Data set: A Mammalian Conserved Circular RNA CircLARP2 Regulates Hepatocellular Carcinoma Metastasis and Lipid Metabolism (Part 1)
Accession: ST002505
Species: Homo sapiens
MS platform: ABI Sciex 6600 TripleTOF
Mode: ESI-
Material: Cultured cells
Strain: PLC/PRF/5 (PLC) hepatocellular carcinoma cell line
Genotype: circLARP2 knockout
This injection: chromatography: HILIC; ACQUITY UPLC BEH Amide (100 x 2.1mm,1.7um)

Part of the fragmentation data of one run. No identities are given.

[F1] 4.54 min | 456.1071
mass/charge, Relative intensity
88.0410, 100
199.0433, 79
218.1016, 47
229.1321, 47
125.0043, 31
190.0442, 31
224.1063, 31
229.1449, 31
342.1492, 31
130.0853, 16
146.0782, 16
148.0429, 16
174.0507, 16
217.0031, 16

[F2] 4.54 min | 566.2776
mass/charge, Relative intensity
566.2781, 100
549.2678, 13
195.0826, 10
549.2282, 10
301.1195, 6
524.2547, 6
148.0344, 3
218.0933, 3
229.1300, 3
292.0933, 3
449.1979, 3
524.2354, 3

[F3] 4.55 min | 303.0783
mass/charge, Relative intensity
61.9884, 100
88.0410, 67
146.0782, 33
130.0853, 22
44.0148, 11
46.9974, 11
99.9201, 11
146.0477, 11
218.0953, 11

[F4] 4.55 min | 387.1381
mass/charge, Relative intensity
88.0397, 100
146.0477, 95
218.1036, 57
146.0850, 25
102.0537, 12
71.0114, 8
387.1356, 8
59.0147, 4
71.0481, 4
74.0230, 4
116.0752, 4
41.0030, 2
58.0311, 2
71.0540, 2
84.0476, 2
116.0343, 2
138.0088, 2
148.0446, 2
166.0802, 2
240.0666, 2
257.0781, 2
285.0756, 2
357.2095, 2

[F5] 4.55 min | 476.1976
mass/charge, Relative intensity
218.1057, 100
219.1050, 38
247.0685, 37
88.0423, 27
348.1166, 23
142.0576, 14
348.0930, 14
449.1562, 14
89.0406, 9
145.0289, 9
146.0477, 9
147.0836, 9
187.0440, 9
217.0466, 9
256.0653, 9
59.0136, 5
89.0459, 5
119.0322, 5
127.0186, 5
146.0766, 5
154.0471, 5
166.0494, 5
168.0471, 5
169.0267, 5
219.9794, 5
220.1003, 5
220.1149, 5
228.0592, 5

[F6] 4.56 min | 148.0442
mass/charge, Relative intensity
46.9964, 100

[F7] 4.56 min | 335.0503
mass/charge, Relative intensity
46.9955, 100
148.0465, 99
100.0453, 10
146.0801, 10
88.0385, 7
146.0563, 7
164.0710, 7
218.1039, 7
59.0137, 3
70.0309, 3
71.0090, 3
74.0242, 3
102.0623, 3
130.0855, 3
146.0410, 3
147.0412, 3

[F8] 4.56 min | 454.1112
mass/charge, Relative intensity
219.1135, 100
218.0997, 97
88.0424, 76
229.1387, 28
146.0852, 22
224.0981, 22
89.0460, 17
147.0804, 17
258.0909, 17
86.0315, 11
342.1443, 11
41.9960, 6
89.0526, 6
91.0540, 6
94.9291, 6
102.9814, 6
111.9985, 6
130.0807, 6
140.0901, 6
180.0975, 6
180.1202, 6
199.0276, 6
199.0415, 6
217.0944, 6
220.0964, 6
220.1131, 6
230.1331, 6
298.1524, 6

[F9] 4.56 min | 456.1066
mass/charge, Relative intensity
199.0356, 100
218.1039, 77
88.0398, 46
229.1302, 46
174.0508, 31
180.1126, 31
125.0029, 15
146.0784, 15
148.0362, 15
152.9974, 15
174.0564, 15
190.0444, 15
218.0416, 15
224.1002, 15
235.0683, 15
255.1108, 15
298.1524, 15
342.1418, 15
376.1261, 15

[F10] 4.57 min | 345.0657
mass/charge, Relative intensity
116.0359, 100
146.0461, 57
160.0606, 57
74.0254, 46
72.0501, 34
148.0465, 23
98.0233, 11
102.0524, 11
146.0325, 11
225.0878, 11

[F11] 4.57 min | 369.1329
mass/charge, Relative intensity
148.0465, 100
46.9974, 65
100.0397, 33
59.0137, 28
119.0353, 28
101.0216, 14
89.0261, 10
83.0139, 4
142.0560, 3
146.0444, 3
55.0206, 1
71.0162, 1
83.0101, 1
116.0405, 1
150.0243, 1

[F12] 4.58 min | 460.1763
mass/charge, Relative intensity
218.1059, 100
219.1073, 65
88.0411, 55
146.0835, 11
147.0821, 9
89.0420, 7
199.0376, 7
241.0847, 7
146.0512, 5
220.1172, 5
240.0865, 5
241.0934, 5
276.0641, 5
71.0138, 2
99.0429, 2
125.0029, 2
204.0023, 2
219.0782, 2
240.0778, 2
242.0696, 2
330.1117, 2
379.0887, 2
440.1169, 2

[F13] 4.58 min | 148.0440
mass/charge, Relative intensity
46.9974, 100

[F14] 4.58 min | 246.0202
mass/charge, Relative intensity
46.9964, 100
78.9601, 17
59.0168, 11
148.0463, 9
100.0396, 4
111.9761, 2
124.9918, 2
164.0600, 2

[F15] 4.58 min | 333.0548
mass/charge, Relative intensity
146.0477, 100
102.0594, 40
74.0266, 16
114.0269, 16
146.0935, 16
148.0463, 16
160.0604, 16
218.1119, 16
43.0184, 8
46.9945, 8
58.0322, 8
75.0322, 8
88.0449, 8
152.9921, 8
164.0726, 8

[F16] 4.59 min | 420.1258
mass/charge, Relative intensity
199.0393, 100
124.9996, 17
78.9614, 7
160.0586, 6
152.9938, 5
171.0090, 5
116.0373, 4
271.0162, 4
88.0423, 2
149.0516, 2
168.9791, 2
200.0377, 2
201.0406, 2
218.0932, 2
59.0125, 1
98.0218, 1
119.0368, 1
126.0008, 1
130.0757, 1
146.0765, 1
148.0412, 1
190.0442, 1
240.0818, 1
270.9977, 1
271.0255, 1
330.0985, 1

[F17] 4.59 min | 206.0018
mass/charge, Relative intensity
46.9954, 100
102.0537, 50

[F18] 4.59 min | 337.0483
mass/charge, Relative intensity
46.9983, 100
148.0412, 100
59.0115, 50
48.9928, 25
100.0367, 25
150.0379, 25
150.0517, 25
187.0363, 25
277.0149, 25

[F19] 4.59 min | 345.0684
mass/charge, Relative intensity
74.0229, 100
116.0373, 100
146.0426, 67
160.0551, 67
59.0147, 33
72.0464, 33
74.0181, 33
102.0523, 33
124.0056, 33
148.0412, 33
150.0379, 33

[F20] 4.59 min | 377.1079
mass/charge, Relative intensity
116.0328, 100
148.0412, 100
160.0675, 100
301.0439, 67
74.0229, 33
130.0853, 33
148.0532, 33

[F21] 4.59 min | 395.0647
mass/charge, Relative intensity
46.9974, 100
59.0158, 100
116.0388, 100
117.0415, 100
132.0656, 100
148.0446, 100
160.0568, 100
161.0717, 100
74.0278, 67
174.0729, 67
218.1057, 67
100.0396, 33
145.0306, 33
146.0799, 33
147.0444, 33
149.0448, 33
154.0576, 33
199.0334, 33
305.0039, 33

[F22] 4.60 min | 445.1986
mass/charge, Relative intensity
226.0900, 100
218.1057, 51
88.0397, 31
148.0480, 21
160.0639, 21
225.0854, 21
116.0312, 10
153.9913, 10
174.0747, 10
190.0325, 10
214.9587, 10
225.0644, 10
227.0884, 10
276.0662, 10
282.0516, 10
395.0439, 10

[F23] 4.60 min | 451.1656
mass/charge, Relative intensity
350.1171, 100
451.1655, 100
148.0463, 75
421.2275, 75
142.0509, 50
229.9858, 50
249.0625, 50
421.2074, 50
85.0179, 25
89.0246, 25
92.9258, 25
130.0869, 25
146.0324, 25
160.0622, 25
184.0581, 25
187.0363, 25
205.9937, 25
217.0569, 25
218.0932, 25
219.0467, 25
223.0201, 25
226.0710, 25
226.0921, 25
228.0677, 25
230.0689, 25
231.0909, 25
243.1067, 25
247.0596, 25

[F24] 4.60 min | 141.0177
mass/charge, Relative intensity
59.0136, 100

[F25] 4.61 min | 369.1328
mass/charge, Relative intensity
148.0429, 100
46.9964, 42
59.0158, 20
100.0424, 20
119.0337, 13
101.0258, 9
89.0233, 7
83.0177, 2
142.0492, 2
146.0460, 2

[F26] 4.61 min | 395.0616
mass/charge, Relative intensity
160.0622, 100
116.0328, 48
74.0266, 19
98.0246, 7
148.0446, 7
46.9954, 5
59.0179, 5
88.0397, 5
174.0803, 5
72.0440, 2
85.0075, 2
118.0530, 2
121.0102, 2
132.0656, 2
156.0715, 2
218.0953, 2

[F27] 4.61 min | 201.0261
mass/charge, Relative intensity
59.0158, 100
80.9642, 14
157.0807, 14

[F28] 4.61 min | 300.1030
mass/charge, Relative intensity
71.0125, 100
88.0384, 100
89.0432, 100
146.0799, 100
218.0995, 75
71.0504, 50
72.0536, 50
74.0217, 50
78.9177, 50
100.0480, 50
147.0836, 50
157.0807, 50
78.9626, 25
80.9199, 25
98.0218, 25
99.0428, 25
116.0676, 25
117.0172, 25
129.0553, 25
138.0187, 25
138.9695, 25
182.0790, 25
210.0734, 25
219.1715, 25

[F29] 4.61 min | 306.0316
mass/charge, Relative intensity
46.9974, 100
148.0497, 70
59.0136, 52
88.0384, 35
58.9931, 18
84.0116, 18
85.0075, 18
114.0209, 18
146.0782, 18
156.0294, 18
185.9847, 18
186.0441, 18
187.0478, 18
229.9772, 18

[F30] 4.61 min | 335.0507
mass/charge, Relative intensity
148.0429, 100
46.9974, 79
100.0424, 10
47.0484, 2
102.0565, 2
164.0672, 2

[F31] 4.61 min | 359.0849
mass/charge, Relative intensity
116.0358, 100
160.0639, 51
74.0266, 44
148.0480, 35
59.0179, 14
72.0416, 14
164.0780, 14
46.9935, 7
59.0104, 7
72.0512, 7
98.0288, 7
120.0353, 7
130.0869, 7

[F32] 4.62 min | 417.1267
mass/charge, Relative intensity
218.1057, 100
160.0657, 61
116.0328, 41
88.0436, 28
148.0463, 26
74.0254, 22
72.0476, 17
146.0799, 17
61.9873, 9
98.0204, 9
146.0901, 9
199.0314, 9
46.9964, 4
59.0125, 4
149.0448, 4
171.0054, 4
319.0766, 4
373.1992, 4

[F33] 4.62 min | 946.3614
mass/charge, Relative intensity
946.3515, 100
244.0870, 3
246.0690, 3
319.0691, 3
579.9992, 3
929.1058, 3
943.3626, 3

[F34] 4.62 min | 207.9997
mass/charge, Relative intensity
46.9964, 100
47.0041, 13

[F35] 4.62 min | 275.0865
mass/charge, Relative intensity
115.0511, 100
98.0261, 50
73.0398, 25
89.0221, 25
141.0630, 25

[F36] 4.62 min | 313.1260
mass/charge, Relative intensity
150.0587, 100
91.0232, 50
148.0362, 50

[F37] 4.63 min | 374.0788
mass/charge, Relative intensity
152.9957, 100
78.9602, 12
89.0221, 12
150.0553, 12
252.1055, 12
88.0384, 6
96.9647, 6
170.1063, 6

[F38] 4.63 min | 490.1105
mass/charge, Relative intensity
319.0794, 100
148.0447, 73
46.9964, 14
100.0382, 14
130.0870, 14
241.0562, 14
271.0026, 14
271.0118, 14
299.1649, 14
307.1010, 14
333.0489, 14
342.0455, 14
343.1613, 14

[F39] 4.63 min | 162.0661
mass/charge, Relative intensity
59.0158, 100
74.0242, 100
41.0004, 50
61.9829, 50
76.0275, 50
98.0261, 50

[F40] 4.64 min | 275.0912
mass/charge, Relative intensity
89.0260, 100
98.0261, 67
115.0526, 67
59.0093, 33
73.0374, 33
83.9241, 33
148.0447, 33

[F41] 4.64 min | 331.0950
mass/charge, Relative intensity
116.0374, 100
74.0278, 92
160.0641, 46
128.0342, 22
72.0477, 11
98.0275, 11
148.0447, 11
149.0449, 11
46.9945, 6
59.0072, 6
71.0126, 6
171.0037, 6

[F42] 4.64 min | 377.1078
mass/charge, Relative intensity
160.0587, 100
74.0266, 67
116.0359, 67
148.0430, 67
46.9955, 33
59.0126, 33
130.0854, 33
377.1050, 33

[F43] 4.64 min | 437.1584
mass/charge, Relative intensity
218.1038, 100
88.0424, 40
146.0834, 25
71.0138, 6
144.0273, 4
144.0408, 4
148.0379, 4
41.9988, 2
89.0473, 2
92.9286, 2
145.0273, 2
146.0461, 2
150.0363, 2
184.0716, 2
188.1141, 2
217.0529, 2
217.1109, 2
219.1010, 2
240.0995, 2
258.1134, 2

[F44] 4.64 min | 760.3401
mass/charge, Relative intensity
724.3578, 100
694.3418, 68
760.3309, 38
673.4850, 28
706.3601, 14
725.3641, 14
218.1017, 7
537.2618, 7
673.4376, 7
688.3160, 7
692.3217, 7
694.4011, 7
695.3196, 7
706.3041, 7
707.3389, 7
725.3830, 7

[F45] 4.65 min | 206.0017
mass/charge, Relative intensity
46.9955, 100
78.9602, 30
100.0355, 15

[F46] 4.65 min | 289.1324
mass/charge, Relative intensity
41.9970, 100
110.0619, 100
128.0343, 100
130.0871, 100
68.0160, 50
74.0218, 50
89.0234, 50
99.0555, 50
139.0509, 50
148.0448, 50
152.0811, 50
252.9608, 50

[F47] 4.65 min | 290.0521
mass/charge, Relative intensity
46.9974, 100
119.0354, 50
148.0397, 50
153.9967, 50

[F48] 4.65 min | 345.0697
mass/charge, Relative intensity
146.0444, 100
148.0448, 100
160.0641, 100
59.0148, 50
61.9885, 50
74.0242, 50
116.0329, 50
165.0660, 50

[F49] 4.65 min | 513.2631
mass/charge, Relative intensity
513.2558, 100
150.0536, 60
143.1266, 40
160.0553, 20
161.0648, 20
187.0961, 20
232.0770, 20
265.9995, 20
271.1392, 20
296.0816, 20
313.1139, 20
313.2084, 20

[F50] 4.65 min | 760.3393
mass/charge, Relative intensity
724.3430, 100
694.3532, 87
706.3417, 27
725.3455, 20
513.2621, 13
537.2913, 13
673.4889, 13
556.2753, 7
618.3138, 7
695.3273, 7
695.3792, 7
725.3568, 7

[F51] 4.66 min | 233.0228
mass/charge, Relative intensity
61.9918, 100
59.0148, 33
78.9590, 22
